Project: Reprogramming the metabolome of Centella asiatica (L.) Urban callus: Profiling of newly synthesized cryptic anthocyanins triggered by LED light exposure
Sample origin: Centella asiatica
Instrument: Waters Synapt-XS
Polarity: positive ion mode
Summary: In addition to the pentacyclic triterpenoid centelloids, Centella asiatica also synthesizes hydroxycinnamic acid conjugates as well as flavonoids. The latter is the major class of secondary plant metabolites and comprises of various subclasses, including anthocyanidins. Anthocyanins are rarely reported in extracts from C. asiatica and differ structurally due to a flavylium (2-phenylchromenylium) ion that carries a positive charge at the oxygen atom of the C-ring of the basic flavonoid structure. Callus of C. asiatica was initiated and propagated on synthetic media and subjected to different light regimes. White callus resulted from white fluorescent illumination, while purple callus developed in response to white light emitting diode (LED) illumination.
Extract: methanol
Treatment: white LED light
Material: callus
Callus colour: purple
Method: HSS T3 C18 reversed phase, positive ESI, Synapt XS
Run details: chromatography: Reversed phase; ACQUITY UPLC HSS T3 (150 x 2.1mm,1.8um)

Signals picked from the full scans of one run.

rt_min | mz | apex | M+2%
18.05 | 223.949 | 2.2e2 | -
18.05 | 224.148 | 2.1e2 | -
18.05 | 174.142 | 2.0e2 | -
18.08 | 208.055 | 2.7e2 | -
18.09 | 200.006 | 2.6e2 | -
18.09 | 199.198 | 2.1e2 | -
18.09 | 496.908 | 3.4e2 | -
18.09 | 264.981 | 3.2e2 | -
18.09 | 199.047 | 2.0e2 | -
18.10 | 187.143 | 4.0e2 | -
18.11 | 264.976 | 2.0e2 | -
18.11 | 393.918 | 1.9e2 | -
18.11 | 171.165 | 4.8e2 | -
18.12 | 496.900 | 2.8e2 | -
18.12 | 280.122 | 3.9e2 | -
18.13 | 257.956 | 5.1e2 | -
18.13 | 281.957 | 4.9e2 | -
18.13 | 322.988 | 2.8e2 | -
18.13 | 360.937 | 2.7e2 | -
18.13 | 521.887 | 2.5e2 | -
18.13 | 158.110 | 2.4e2 | -
18.13 | 416.935 | 3.0e2 | -
18.13 | 359.274 | 2.4e2 | -
18.14 | 174.145 | 2.4e2 | -
18.14 | 553.860 | 1.9e2 | -
18.17 | 354.321 | 2.5e2 | -
18.17 | 359.962 | 2.0e2 | -
18.19 | 359.270 | 3.0e2 | -
18.19 | 354.315 | 3.2e2 | -
18.19 | 229.160 | 2.2e2 | -
18.22 | 264.977 | 3.1e2 | -
18.22 | 223.949 | 2.6e2 | -
18.24 | 223.945 | 2.7e2 | -
18.24 | 183.001 | 1.8e2 | -
18.24 | 264.980 | 2.6e2 | -
18.25 | 191.011 | 3.0e2 | -
18.25 | 224.147 | 2.0e2 | -
18.27 | 264.976 | 2.8e2 | -
18.27 | 199.197 | 1.8e2 | -
18.28 | 200.005 | 3.8e2 | -
